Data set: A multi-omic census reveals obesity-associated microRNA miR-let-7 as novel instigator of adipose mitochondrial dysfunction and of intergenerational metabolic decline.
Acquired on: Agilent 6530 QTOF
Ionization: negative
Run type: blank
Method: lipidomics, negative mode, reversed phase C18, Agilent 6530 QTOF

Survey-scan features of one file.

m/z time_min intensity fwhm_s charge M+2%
155.004 7.49 2.2e3 8 - -
283.035 7.49 1.9e3 2 - -
724.645 7.49 2.2e3 8 1 -
376.105 7.55 1.8e3 36 - -
223.140 7.56 2.0e3 6 - -
179.060 7.58 2.0e3 17 - -
225.010 7.58 1.8e3 3 - -
423.424 7.60 2.0e3 9 1 -
155.009 7.64 1.8e3 5 - -
101.005 7.68 2.5e3 20 - -
796.629 7.76 1.8e3 6 1 -
682.637 7.78 6.7e3 9 1 14
708.652 7.78 6.3e3 9 1 16
277.188 7.80 2.0e3 11 - -
421.160 7.81 2.0e3 66 - -
121.035 7.81 1.9e3 93 - -
256.240 7.82 2.3e3 93 - -
529.465 7.83 3.4e5 8 1 8
293.181 7.83 3.5e3 346 - -
282.255 7.83 2.0e3 171 - -
283.037 7.83 2.4e3 20 - -
738.662 7.83 1.8e3 9 1 -
403.009 7.84 1.8e3 15 - -
305.218 7.85 2.5e3 48 - -
285.185 7.85 2.3e3 63 - -
155.005 7.85 2.2e3 16 - -
59.080 7.91 3.6e3 13 - -
422.136 7.93 2.3e3 31 - -
376.104 7.93 1.9e3 63 - -
217.126 7.97 2.5e3 45 - -
113.074 7.99 3.1e3 5 - -
527.449 8.02 3.5e4 7 1 -
682.634 8.05 2.3e3 12 - -
422.139 8.05 2.0e3 4 - -
722.667 8.08 2.3e3 9 - -
696.651 8.10 3.4e3 10 1 -
752.677 8.13 2.6e3 10 1 -
726.661 8.13 2.3e3 11 1 -
59.080 8.14 3.7e3 9 - -
155.005 8.16 2.7e3 40 - -
217.126 8.16 2.4e3 12 - -
113.075 8.24 3.1e3 17 - -
223.144 8.26 2.2e3 8 - -
382.015 8.28 2.0e3 6 1 -
422.137 8.34 2.2e3 10 - -
736.682 8.35 3.3e3 8 1 -
233.033 8.35 1.9e3 69 - -
711.670 8.37 2.9e3 9 1 -
710.667 8.40 6.4e3 8 - -
59.080 8.41 3.4e3 11 - -
305.220 8.41 2.1e3 14 - -
983.007 8.43 1.8e3 133 - -
283.037 8.50 2.4e3 18 1 -
155.010 8.50 2.0e3 5 - -
221.002 8.52 1.9e3 88 - -
223.144 8.53 2.3e3 11 - -
454.121 8.55 2.2e3 181 - -
217.126 8.60 2.4e3 17 - -
159.081 8.61 1.8e3 28 - -
197.053 8.63 2.1e3 60 - -
724.682 8.66 3.3e3 8 1 21
223.144 8.66 2.5e3 4 - -
59.080 8.68 3.6e3 17 - -
101.005 8.71 2.5e3 51 - -
694.670 8.73 1.9e3 17 1 35
754.692 8.74 2.3e3 9 1 -
209.008 8.74 3.1e3 245 - -
113.074 8.77 3.4e3 5 - -
223.144 8.79 2.5e3 9 - -
174.006 8.82 2.1e3 169 - -
365.034 8.84 1.8e3 12 - -
421.160 8.85 1.8e3 47 - -
449.003 8.89 2.5e3 95 - -
233.034 8.91 1.9e3 33 - -
101.006 8.93 2.5e3 12 - -
738.699 8.94 5.4e3 8 1 17
217.126 8.98 2.4e3 5 - -
283.036 9.00 2.7e3 34 - -
101.005 9.01 2.6e3 8 - -
223.145 9.03 2.5e3 6 - -
531.471 9.05 1.8e3 189 - -
151.003 9.05 1.8e3 75 - -
365.034 9.06 1.8e3 25 - -
613.006 9.08 2.0e3 98 - -
101.004 9.09 2.5e3 3 - -
101.007 9.12 2.4e3 3 - -
127.005 9.13 1.2e4 382 - -
449.004 9.15 2.3e3 19 - -
155.006 9.17 2.9e3 9 - -
283.036 9.18 2.6e3 16 - -
752.713 9.20 2.5e3 7 1 26
309.178 9.21 2.3e3 91 - -
159.081 9.23 1.8e3 10 - -
141.117 9.24 2.9e4 14 - -
722.702 9.25 2.2e3 11 - -
836.696 9.25 1.8e3 6 - -
782.724 9.27 2.6e3 9 - -
197.057 9.27 1.9e3 5 - -
155.010 9.28 2.1e3 3 - -
217.126 9.29 2.6e3 13 - -
59.080 9.32 3.6e3 5 - -
113.074 9.37 3.2e3 4 - -
141.117 9.37 2.9e4 6 - -
155.010 9.45 2.4e3 6 - -
321.006 9.46 2.7e3 83 - -
159.081 9.46 1.8e3 6 - -
766.730 9.47 2.5e3 8 1 -
417.039 9.47 2.0e3 77 - -
376.104 9.47 1.8e3 30 - -
141.117 9.49 3.0e4 5 - -
796.741 9.52 1.8e3 7 1 -
374.997 9.54 3.1e3 328 1 -
285.185 9.55 2.6e3 65 - -
341.114 9.55 2.1e3 85 - -
113.075 9.57 3.1e3 8 - -
321.007 9.63 2.4e3 7 - -
376.105 9.64 1.8e3 38 - -
523.006 9.66 1.8e3 73 - -
101.007 9.67 2.7e3 30 - -
359.000 9.67 2.7e3 235 - -
422.131 9.68 2.6e3 4 - -
155.004 9.71 2.7e3 17 - -
285.184 9.73 2.4e3 2 - -
365.034 9.74 1.9e3 18 - -
321.006 9.75 2.5e3 5 - -
766.730 9.75 2.2e3 9 1 -
217.125 9.76 2.5e3 9 - -
810.756 9.76 2.1e3 7 1 -
750.734 9.76 1.9e3 8 1 -
101.003 9.77 2.5e3 14 - -
203.031 9.79 1.8e3 39 - -
359.000 9.81 2.8e3 170 - -
101.007 9.84 2.5e3 9 - -
179.061 9.86 1.8e3 15 - -
449.004 9.87 2.5e3 90 - -
225.020 9.87 2.0e3 18 - -
283.037 9.90 2.5e3 9 - -
365.030 9.90 1.8e3 5 - -
217.126 9.93 2.4e3 14 - -
225.021 9.93 2.1e3 9 - -
403.006 10.00 2.5e3 4 - -
365.034 10.02 2.1e3 13 - -
605.006 10.02 1.8e3 88 - -
155.008 10.04 2.8e3 9 - -
159.080 10.08 2.1e3 6 - -
305.218 10.09 2.9e3 104 - -
447.032 10.09 2.0e3 6 - -
283.035 10.10 3.0e3 58 - -
225.025 10.10 1.8e3 3 - -
253.035 10.14 2.0e3 167 - -
101.003 10.14 2.4e3 4 - -
217.126 10.16 2.4e3 4 - -
456.999 10.19 3.4e3 297 - -
441.002 10.19 2.2e3 57 - -
225.019 10.19 2.0e3 12 - -
288.018 10.19 2.0e3 4 - -
101.005 10.20 2.6e3 11 - -
531.005 10.22 2.2e3 132 - -
794.760 10.23 2.0e3 7 1 -
113.075 10.27 3.2e3 7 - -
297.086 10.27 1.9e3 8 - -
240.983 10.27 1.8e3 108 - -
335.037 10.29 2.3e3 85 - -
217.126 10.32 2.3e3 3 - -
283.034 10.35 3.1e3 17 - -
159.080 10.36 2.1e3 25 - -
253.035 10.38 2.0e3 4 - -
387.198 10.40 2.0e3 3 - -
160.978 10.41 2.0e3 10 - -
288.024 10.43 2.0e3 4 - -
777.009 10.43 1.8e3 53 - -
288.018 10.48 2.0e3 4 - -
217.126 10.48 2.5e3 10 - -
101.005 10.51 2.4e3 23 - -
283.038 10.52 3.1e3 3 - -
225.024 10.55 1.8e3 3 - -
155.010 10.57 2.7e3 6 - -
447.033 10.57 2.3e3 30 - -
531.006 10.57 2.2e3 50 - -
687.007 10.58 1.9e3 47 - -
288.022 10.60 2.1e3 3 - -
288.018 10.64 2.2e3 3 - -
225.022 10.64 2.0e3 5 - -
920.869 10.65 2.1e3 8 1 -
775.613 10.66 3.4e3 20 1 -
283.035 10.67 3.2e3 13 - -
253.035 10.70 2.3e3 18 - -
447.033 10.72 2.6e3 4 - -
159.081 10.75 2.2e3 14 - -
449.010 10.75 1.8e3 3 - -
101.008 10.76 2.1e3 4 - -
155.005 10.77 3.2e3 53 - -
101.002 10.81 2.7e3 2 - -
253.035 10.83 1.9e3 5 - -
389.032 10.84 1.8e3 38 - -
201.036 10.85 5.9e3 4 - -
867.010 10.87 1.8e3 232 - -
240.100 10.88 1.8e3 17 - -
288.016 10.89 2.4e3 7 - -
309.180 10.91 1.9e3 20 - -
101.006 10.91 2.6e3 24 - -
225.022 10.93 1.9e3 10 - -
283.035 10.99 3.5e3 23 - -
376.104 11.01 2.0e3 77 - -
341.113 11.02 2.1e3 112 - -
225.027 11.02 2.1e3 10 - -
422.134 11.06 3.4e3 215 - -
155.032 11.09 1.8e3 7 - -
1053.887 11.11 3.8e3 5 1 -
613.009 11.12 2.5e3 288 - -
447.030 11.12 2.4e3 35 - -
288.014 11.12 2.3e3 5 - -
256.240 11.13 2.5e3 222 - -
511.353 11.13 1.9e3 82 - -
217.126 11.14 2.4e3 17 - -
159.081 11.20 2.5e3 15 - -
113.075 11.22 3.5e3 3 - -
101.002 11.25 2.0e3 3 - -
225.024 11.25 1.9e3 24 - -
956.979 11.25 2.1e3 199 - -
642.998 11.29 1.9e3 104 - -
253.036 11.30 2.1e3 9 - -
527.448 11.30 1.8e3 83 - -
283.036 11.35 3.4e3 15 - -
520.970 11.35 2.0e3 63 - -
101.005 11.37 2.5e3 12 - -
240.101 11.41 1.9e3 38 - -
159.080 11.45 2.5e3 3 - -
309.179 11.45 2.0e3 36 - -
277.187 11.45 2.6e3 133 - -
253.038 11.46 1.9e3 4 - -
101.023 11.47 2.1e3 5 - -
209.007 11.47 2.0e3 7 - -
446.206 11.48 2.1e3 131 - -
523.005 11.49 2.0e3 122 - -
240.983 11.49 1.8e3 13 - -
209.009 11.50 2.5e3 18 - -
98.944 11.50 1.9e3 117 - -
293.181 11.57 4.0e3 198 1 -
101.003 11.57 2.6e3 4 - -
217.126 11.60 2.2e3 11 - -
101.006 11.61 2.5e3 34 - -
365.033 11.64 2.8e3 148 1 -
288.018 11.66 2.9e3 25 - -
305.218 11.67 3.8e3 6 - -
155.004 11.68 2.9e3 6 - -
225.027 11.69 2.0e3 17 - -
531.008 11.69 2.0e3 43 - -
253.036 11.70 2.3e3 17 - -
520.973 11.70 1.9e3 7 - -
159.081 11.73 2.6e3 9 - -
422.134 11.73 2.8e3 78 - -
447.028 11.75 2.8e3 7 - -
300.014 11.76 4.0e3 252 - -
307.029 11.77 1.8e3 3 - -
209.009 11.81 2.2e3 8 - -
225.023 11.81 1.9e3 3 - -
203.034 11.81 1.8e3 26 - -
449.008 11.82 1.9e3 5 - -
387.202 11.83 2.7e3 6 - -
469.206 11.84 2.0e3 19 - -
307.031 11.86 2.2e3 110 - -
499.039 11.88 2.2e3 72 - -
684.981 11.89 1.9e3 134 - -
240.102 11.89 1.8e3 8 - -
520.970 11.90 1.9e3 16 - -
321.005 11.92 3.5e3 161 - -
447.026 11.92 2.6e3 10 - -
225.025 11.93 2.3e3 11 - -
240.983 11.98 2.1e3 37 - -
209.009 11.98 2.0e3 35 - -
321.002 12.02 2.8e3 5 - -
528.987 12.02 1.8e3 4 - -
365.029 12.07 2.2e3 5 - -
283.035 12.08 3.4e3 56 - -
155.009 12.09 3.2e3 3 - -
217.126 12.10 2.1e3 7 - -
159.081 12.14 2.4e3 9 - -
225.026 12.20 2.2e3 13 - -
203.034 12.22 2.0e3 23 - -
529.016 12.23 1.8e3 13 - -
198.979 12.24 2.3e3 107 - -
605.005 12.24 2.2e3 51 - -
531.008 12.25 1.9e3 34 - -
438.972 12.26 2.3e3 252 - -
155.032 12.26 1.8e3 5 - -
469.204 12.27 2.2e3 3 - -
155.005 12.27 3.0e3 46 - -
101.004 12.29 2.6e3 31 - -
217.126 12.29 2.0e3 11 - -
233.033 12.30 3.5e3 2 - -
792.863 12.30 2.8e3 2 - -
447.021 12.32 2.5e3 4 - -
551.221 12.32 1.9e3 10 - -
288.018 12.33 3.5e3 21 - -
469.205 12.33 2.2e3 3 - -
520.972 12.35 2.1e3 43 - -
101.022 12.39 1.8e3 4 - -
687.003 12.40 1.8e3 11 - -
101.001 12.41 2.1e3 3 - -
469.206 12.42 2.1e3 2 - -
198.979 12.43 2.1e3 17 - -
151.001 12.46 1.8e3 6 - -
198.981 12.49 2.0e3 4 - -
217.125 12.52 2.1e3 7 - -
226.000 12.54 2.0e3 30 - -
305.219 12.55 4.6e3 8 - -
529.014 12.55 2.2e3 12 - -
611.019 12.55 1.8e3 3 - -
288.018 12.60 3.3e3 7 - -
155.010 12.61 3.0e3 4 - -
240.983 12.61 2.5e3 42 - -
684.985 12.65 1.8e3 8 - -
283.037 12.66 3.7e3 29 - -
217.126 12.66 1.8e3 12 - -
305.219 12.70 4.3e3 4 - -
471.034 12.70 2.3e3 100 - -
288.016 12.72 3.9e3 8 - -
529.009 12.73 2.0e3 6 - -
198.979 12.75 2.5e3 35 - -
253.036 12.75 2.3e3 63 - -
611.013 12.77 1.8e3 8 - -
265.151 12.78 2.4e3 67 - -
487.307 12.78 1.9e3 128 - -
469.205 12.79 2.5e3 11 - -
687.005 12.79 1.9e3 69 - -
308.003 12.79 1.9e3 38 - -
983.009 12.80 2.1e3 7 - -
551.220 12.80 2.0e3 19 - -
663.037 12.80 1.8e3 35 - -
225.025 12.81 2.2e3 12 - -
365.032 12.83 2.5e3 14 - -
693.009 12.83 1.8e3 53 - -
611.006 12.85 2.1e3 9 - -
155.008 12.87 2.7e3 4 - -
203.034 12.87 2.0e3 29 - -
447.015 12.88 2.5e3 4 - -
209.009 12.88 2.0e3 32 - -
155.004 12.89 2.5e3 21 - -
101.022 12.89 2.1e3 7 - -
520.969 12.91 1.9e3 16 - -
356.970 12.93 1.9e3 70 - -
447.024 12.94 3.0e3 2 - -
101.004 12.94 2.7e3 38 - -
529.014 12.95 2.0e3 9 - -
364.981 12.96 2.8e3 122 - -
225.029 12.97 2.3e3 12 - -
240.102 13.04 2.6e3 79 - -
335.039 13.04 2.5e3 4 - -
469.207 13.04 2.6e3 6 - -
447.020 13.06 3.0e3 6 - -
253.036 13.06 2.1e3 47 - -
611.008 13.07 2.2e3 3 - -
155.004 13.09 2.8e3 23 - -
529.010 13.09 2.3e3 3 - -
693.006 13.11 1.9e3 5 - -
611.008 13.15 2.2e3 5 - -
581.040 13.15 2.0e3 93 - -
551.220 13.15 2.0e3 3 - -
469.205 13.18 2.5e3 3 - -
446.984 13.18 2.4e3 8 - -
693.000 13.18 2.1e3 4 - -
159.080 13.18 2.5e3 4 - -
447.035 13.19 2.6e3 8 - -
983.009 13.19 2.2e3 3 1 -
520.971 13.21 2.2e3 25 - -
233.034 13.21 2.0e3 18 - -
198.982 13.23 2.2e3 4 - -
271.089 13.25 2.4e3 87 - -
417.040 13.27 3.0e3 166 - -
469.207 13.28 3.0e3 6 - -
693.010 13.28 2.0e3 10 - -
203.035 13.28 1.8e3 10 - -
551.221 13.28 2.3e3 4 - -
159.081 13.30 2.8e3 7 - -
225.027 13.33 2.6e3 27 - -
449.023 13.33 1.8e3 8 - -
529.005 13.35 2.4e3 10 - -
447.036 13.38 2.6e3 4 - -
447.017 13.42 2.8e3 12 - -
159.080 13.45 2.8e3 4 - -
365.032 13.45 2.6e3 32 - -
693.005 13.45 2.1e3 12 - -
101.004 13.46 2.4e3 8 - -
155.003 13.46 2.2e3 14 - -
225.024 13.46 2.1e3 4 - -
487.308 13.46 1.9e3 34 - -
288.016 13.47 5.4e3 31 - -
358.999 13.47 2.7e3 74 - -
551.220 13.47 2.4e3 10 - -
983.003 13.48 2.7e3 180 - -
792.864 13.48 2.0e3 8 - -
233.034 13.48 2.0e3 7 - -
520.964 13.48 1.9e3 8 - -
134.050 13.49 1.8e3 96 - -
319.234 13.50 1.9e3 68 - -
446.984 13.52 3.0e3 13 - -
101.008 13.52 2.6e3 5 - -
467.308 13.55 2.8e3 146 - -
307.034 13.57 2.5e3 6 - -
